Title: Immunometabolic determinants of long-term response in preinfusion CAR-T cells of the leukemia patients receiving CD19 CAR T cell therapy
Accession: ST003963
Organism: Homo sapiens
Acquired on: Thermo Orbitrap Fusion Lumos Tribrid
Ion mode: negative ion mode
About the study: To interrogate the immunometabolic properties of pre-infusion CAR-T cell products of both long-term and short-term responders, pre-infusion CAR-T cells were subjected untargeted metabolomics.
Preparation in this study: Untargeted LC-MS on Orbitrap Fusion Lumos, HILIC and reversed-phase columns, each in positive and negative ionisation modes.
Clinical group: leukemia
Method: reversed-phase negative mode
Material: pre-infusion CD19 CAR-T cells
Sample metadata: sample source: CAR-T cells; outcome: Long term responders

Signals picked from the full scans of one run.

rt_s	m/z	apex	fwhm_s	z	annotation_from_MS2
2	231.932	9.7e5	10	-
2	207.918	4.9e5	11	-
3	336.859	1.3e7	4	1
3	190.929	1.1e7	7	1
3	146.939	7.4e6	8	1
3	482.790	4.4e6	3	1
3	554.719	4.4e6	3	1
3	308.864	3.5e6	3	1
3	408.789	2.6e6	3	1
3	334.864	1.6e6	4	-
3	335.862	1.4e6	6	-
3	102.949	1.4e6	7	-
3	552.724	1.1e6	3	1
3	187.929	9.7e5	5	-
3	326.830	9.1e5	7	1
3	480.794	8.5e5	3	-
3	481.793	7.5e5	4	-
3	333.860	7.5e5	3	-
3	476.777	7.0e5	4	1
3	188.933	7.0e5	8	-
3	700.651	6.7e5	3	1
3	202.090	6.7e5	6	-
3	421.798	6.5e5	3	1
3	321.873	5.8e5	3	1
3	143.939	5.7e5	6	-
3	672.656	5.6e5	3	1
3	262.859	5.6e5	3	-
3	340.836	5.4e5	4	-
3	406.794	5.0e5	3	1
3	349.867	4.9e5	8	1
3	202.093	4.9e5	14	-
3	144.944	4.7e5	8	-
3	353.849	4.4e5	4	-
3	622.708	4.2e5	4	1
3	306.869	4.0e5	3	-
3	123.947	8.2e5	11	-
3	202.064	8.2e5	16	-
3	202.061	4.0e5	4	-
6	180.900	6.2e5	13	-
6	599.718	4.7e5	10	1
9	307.856	2.3e6	19	-
9	453.787	9.0e5	13	-
11	498.784	7.1e5	19	1
16	134.047	1.6e6	56	-	Adenine, C5H5N5 [M-H]-
19	207.931	2.7e6	42	1
19	225.897	1.5e6	34	-
19	197.903	4.4e5	33	-
19	135.902	4.3e5	34	-
19	235.926	5.9e6	43	-
19	145.931	1.7e6	43	-
20	227.894	4.6e5	34	-
20	215.868	7.0e5	31	-
22	217.866	4.1e5	31	-
33	352.854	1.3e6	36	1
34	144.924	4.5e5	31	1
39	261.851	7.5e5	33	-
39	116.929	6.9e6	43	-
42	117.929	8.1e5	42	-
44	115.921	5.8e5	24	1
45	173.926	5.4e5	29	-
45	129.936	4.9e5	29	-
46	160.976	8.0e5	3	-
47	389.887	5.7e5	5	1
48	275.906	1.4e6	6	1
48	230.909	4.4e5	6	1
48	402.917	4.1e5	5	1
48	158.979	6.2e6	6	1
48	272.959	3.2e6	6	1
48	174.956	1.8e6	7	1
48	130.984	1.5e6	6	1
48	288.937	9.6e5	6	1
48	115.921	6.3e5	5	-
48	386.939	5.6e5	5	1
48	178.978	4.7e5	6	-
48	304.909	4.2e5	6	1
49	206.972	4.3e5	7	1
50	226.966	2.3e6	3	1
50	408.934	4.3e5	2	-
51	362.942	3.2e6	3	1
51	294.954	1.8e6	2	1
51	566.904	1.4e6	3	-
51	430.929	1.3e6	3	-
51	634.892	1.1e6	2	1
51	498.917	1.1e6	3	-
51	702.879	7.8e5	2	-
51	439.889	7.2e5	4	-
51	507.877	6.5e5	4	-
51	371.902	6.2e5	5	-
51	770.867	5.6e5	2	-
51	365.888	5.4e5	3	-
51	514.894	4.5e5	3	-
51	582.881	4.2e5	3	-
51	650.869	4.0e5	2	-
51	378.919	4.0e5	3	-
51	394.891	7.4e5	5	-
51	410.861	4.4e5	3	-
51	342.873	4.1e5	5	-
53	178.291	8.4e5	6	-
53	202.051	9.9e5	5	-
53	1336.764	9.7e5	4	1
53	201.352	9.4e5	6	-
53	202.810	9.0e5	6	-
53	1160.787	5.9e5	3	-
54	860.849	1.1e7	5	1
54	928.837	8.0e6	4	1
54	996.825	5.8e6	4	1
54	1064.812	3.8e6	4	-
54	1132.800	3.2e6	4	-
54	1030.818	2.6e6	4	-
54	759.369	1.6e6	4	2
54	1268.775	1.6e6	4	1
54	895.345	1.5e6	4	-
54	1072.799	1.5e6	4	1
54	963.332	1.3e6	4	-
54	1174.781	1.2e6	4	-
54	997.326	1.2e6	4	2
54	1140.786	1.1e6	4	1
54	1302.768	9.0e5	4	-
54	801.351	9.0e5	4	-
54	1148.774	8.7e5	4	1
54	1080.787	8.2e5	4	1
54	1092.799	8.2e5	3	-
54	733.363	8.1e5	4	2
54	937.326	7.8e5	4	2
54	1138.125	7.6e5	3	-
54	1047.474	6.9e5	3	-
54	1107.295	6.9e5	3	-
54	1404.753	6.8e5	3	-
54	1039.307	6.8e5	3	-
54	1115.464	6.4e5	4	-
54	978.805	6.2e5	4	1
54	1472.740	6.1e5	3	-
54	1284.749	5.7e5	3	-
54	1073.301	5.5e5	3	2
54	1296.763	5.5e5	3	-
54	202.115	5.1e5	2	-
54	1269.278	4.8e5	3	2
54	1178.126	4.8e5	3	-
54	630.883	4.3e5	3	-
54	1432.741	4.2e5	3	-
54	1182.768	4.1e5	3	-
55	656.886	2.4e7	5	1
55	724.874	2.1e7	5	1
55	792.862	1.6e7	5	1
55	758.868	7.0e6	4	1
55	690.880	5.5e6	4	1
55	826.856	5.4e6	4	1
55	894.843	4.8e6	4	1
55	962.831	3.4e6	4	-
55	766.855	3.3e6	5	1
55	732.861	2.9e6	4	1
55	808.836	2.9e6	5	1
55	800.849	2.9e6	4	-
55	834.843	2.8e6	4	-
55	876.823	2.6e6	5	1
55	902.831	2.4e6	4	-
55	868.836	2.4e6	4	-
55	698.868	2.3e6	4	-
55	970.818	2.1e6	4	1
55	936.824	2.1e6	4	1
55	793.364	2.0e6	4	2
55	827.357	2.0e6	4	1
55	202.099	2.0e6	8	-
55	1200.788	2.0e6	4	1
55	1098.805	1.9e6	4	-
55	725.376	1.8e6	4	-
55	1004.812	1.6e6	4	1
55	1038.806	1.6e6	4	1
55	691.382	1.6e6	4	2
55	944.810	1.5e6	4	1
55	861.351	1.5e6	4	2
55	1166.793	1.5e6	4	1
55	929.339	1.4e6	4	2
55	1106.794	1.3e6	4	-
55	1012.798	1.2e6	4	1
55	1031.320	1.2e6	4	-
55	1234.780	1.1e6	4	-
55	664.874	1.1e6	4	1
55	622.893	1.0e6	4	-
55	869.339	9.2e5	4	-
55	1208.775	8.4e5	4	-
55	971.320	8.4e5	4	2
55	1065.314	8.1e5	4	-
55	835.345	8.1e5	4	-
55	1310.756	7.4e5	2	-
55	1242.768	7.2e5	3	1
55	842.830	7.1e5	4	1
55	910.817	7.0e5	4	1
55	774.841	6.9e5	4	-
55	1133.302	6.7e5	3	-
55	1087.475	6.5e5	3	-
55	1110.138	6.3e5	4	-
55	903.332	6.3e5	4	-
55	1216.762	6.1e5	3	-
55	1167.295	6.0e5	4	2
55	1303.270	6.0e5	2	-
55	1378.745	5.9e5	2	-
55	314.933	5.8e5	5	-
55	1024.812	5.5e5	3	-
55	1002.150	5.3e5	3	-
55	1412.739	5.1e5	2	-
55	1201.289	5.0e5	3	2
55	979.487	4.7e5	2	-
55	1138.458	4.5e5	2	-
55	1243.271	4.4e5	4	-
55	674.861	4.3e5	4	-
55	1025.148	4.3e5	2	-
55	1387.744	4.2e5	2	-
55	1297.097	4.1e5	3	-
55	1087.808	4.1e5	3	-
55	1251.767	4.1e5	3	-
55	1098.124	4.1e5	2	-
55	706.855	4.0e5	4	-
55	997.159	4.0e5	3	-
55	1155.799	4.0e5	3	-
55	520.911	3.7e7	5	1
55	588.899	3.7e7	5	1
55	452.924	3.6e7	5	1
55	316.948	3.3e7	5	1
55	248.961	3.1e7	5	1
55	384.936	3.0e7	5	1
55	180.973	6.9e6	6	-
55	604.873	5.2e6	4	1
55	536.885	4.6e6	5	1
55	672.861	4.0e6	5	-
55	740.848	4.0e6	5	1
55	468.897	3.4e6	4	-
55	400.910	1.6e6	5	-
55	767.357	9.7e5	4	2
55	332.923	9.6e5	5	-
55	657.388	8.9e5	4	-
55	699.369	6.6e5	2	-
56	112.986	2.4e7	6	1
56	390.902	7.5e6	2	-
56	458.890	6.8e6	2	-
56	202.102	2.4e6	3	-
56	201.684	1.9e6	5	-
56	719.860	1.2e6	2	-
56	178.294	1.0e6	2	-
56	753.854	9.6e5	2	-
56	850.820	8.1e5	2	-
56	201.072	5.4e5	6	-
56	918.808	5.2e5	3	-
56	264.935	5.2e5	4	-
56	651.872	5.0e5	4	-
56	855.834	4.9e5	3	-
57	202.090	8.5e6	6	-
57	254.927	8.1e6	2	-
57	322.914	7.3e6	2	-
57	306.920	7.1e6	2	-
57	442.895	6.4e6	2	-
57	510.882	6.2e6	2	-
57	374.907	5.7e6	2	-
57	578.870	5.3e6	2	-
57	164.957	5.3e6	3	-
57	202.093	5.0e6	6	-
57	646.858	3.1e6	2	-
57	202.096	2.8e6	8	-
57	714.845	2.1e6	2	-
57	232.945	1.8e6	2	-
57	376.904	1.7e6	4	-
57	580.867	1.6e6	3	-
57	202.473	1.6e6	5	-
57	782.832	1.5e6	2	-
57	202.109	1.2e6	4	-
57	186.939	9.2e5	2	-
57	201.074	4.7e5	5	-
57	238.932	6.4e6	2	-
57	202.061	5.0e6	3	-
57	102.957	4.8e6	2	-
57	244.898	3.8e6	3	-
57	104.954	1.9e6	2	-
57	202.052	1.5e6	3	-
57	202.055	1.5e6	7	-
57	808.313	1.1e6	7	-
58	202.064	9.6e6	6	-
58	237.092	5.4e6	4	1	4-(2-Hydroxyethyl)-1-piperazineethanesulfonic acid, C8H18N2O4S [M-H]-
58	278.830	2.3e6	2	-
58	276.833	1.6e6	2	-
58	202.476	1.5e6	6	-
58	201.687	1.4e6	2	-
58	218.874	1.3e6	2	-
58	220.872	1.2e6	2	-
58	280.827	1.1e6	2	-
58	268.801	7.8e6	3	-
58	266.804	4.6e6	3	-
58	410.743	3.3e6	3	-
58	468.701	2.7e6	2	-
58	234.869	2.7e6	3	-
58	352.784	2.5e6	3	-
58	295.051	2.4e6	3	1
58	526.660	2.3e6	2	-
58	292.828	2.2e6	3	-
58	470.698	2.1e6	2	-
58	528.657	2.0e6	2	-
58	350.787	1.9e6	3	-
58	294.825	1.9e6	3	-
58	408.745	1.9e6	2	-
58	412.740	1.8e6	2	-
58	236.866	1.8e6	3	-
58	502.634	1.7e6	2	-
58	586.616	1.6e6	2	-
58	272.796	1.5e6	2	-
58	504.630	1.3e6	2	-
58	442.678	1.2e6	2	-
58	500.636	1.2e6	2	-
58	354.781	1.2e6	3	-
58	384.719	1.1e6	2	-
58	530.702	1.1e6	2	-
58	466.704	1.1e6	2	-
58	530.654	9.6e5	2	-
58	524.663	9.4e5	2	-
58	472.695	8.0e5	2	-
58	484.674	7.0e5	2	-
58	528.704	7.0e5	2	-
58	296.822	6.5e5	3	-
58	414.737	6.1e5	2	-
58	542.633	4.9e5	2	-
58	508.670	4.9e5	2	-
58	552.684	4.8e5	2	-
58	486.670	4.6e5	2	-
58	648.615	4.5e5	2	-
58	353.010	4.4e5	2	-
58	392.753	4.4e5	2	-
58	415.010	4.3e5	3	-
59	270.799	4.4e6	3	-
59	270.846	2.6e6	3	-
59	272.843	2.5e6	3	-
59	330.802	2.4e6	2	-
59	152.884	2.3e6	3	-
59	328.805	2.1e6	2	-
59	210.842	2.0e6	2	-
59	150.887	2.0e6	3	-
59	388.761	1.9e6	2	-
59	326.760	1.6e6	2	-
59	208.845	1.5e6	2	-
59	390.805	1.5e6	3	-
59	472.743	1.4e6	2	-
59	392.802	1.4e6	3	-
59	328.757	1.4e6	2	-
59	332.799	1.3e6	2	-
59	390.758	1.2e6	2	-
59	412.787	1.2e6	2	-
59	444.675	1.2e6	2	-
59	414.784	1.2e6	3	-
59	386.764	1.1e6	2	-
59	212.840	9.8e5	2	-
59	450.761	9.8e5	2	-
59	386.716	9.1e5	2	-
59	470.746	9.1e5	2	-
59	116.929	9.0e5	3	-
59	324.763	9.0e5	2	-
59	354.829	8.6e5	3	-
59	588.660	7.5e5	2	-
59	448.764	7.3e5	2	-
59	532.699	7.3e5	2	-
59	474.740	7.3e5	2	-
59	357.051	7.0e5	4	-
59	330.754	6.7e5	2	-
59	274.840	6.5e5	3	-
59	284.776	5.8e5	2	-
59	140.012	5.4e5	4	-
59	506.674	5.3e5	2	-
59	590.657	5.1e5	2	-
59	356.826	4.8e5	4	-
59	508.720	4.8e5	2	-
59	494.724	4.5e5	3	-
59	426.716	4.5e5	2	-
59	394.799	4.5e5	3	-
59	452.758	4.4e5	2	-
59	586.663	4.4e5	2	-
59	278.859	4.4e5	3	-
59	154.929	1.4e7	4	-
59	156.926	4.9e6	4	-
59	160.843	4.2e6	12	-
59	162.840	4.0e6	11	-
59	212.887	3.2e6	3	-
59	274.888	2.6e6	4	-
59	214.884	2.1e6	3	-
59	332.847	2.0e6	3	-
59	164.837	1.5e6	11	-
59	136.918	1.3e6	4	-
59	334.844	1.3e6	3	-
59	124.008	1.2e6	3	-
59	474.788	6.3e5	3	-
59	452.806	6.2e5	3	-
59	416.829	5.5e5	4	-
60	197.809	4.1e7	12	-
60	195.812	3.2e7	12	1
60	199.807	2.0e7	12	1
60	193.817	1.8e6	12	-
60	394.847	1.3e6	3	-
60	276.885	8.5e5	4	-
60	256.877	7.8e5	3	-
60	216.929	4.6e6	6	-
60	336.888	2.3e6	4	-
60	198.919	2.2e6	6	-
60	456.848	9.4e5	4	-
60	318.878	5.5e5	4	-
61	132.947	4.2e6	7	-
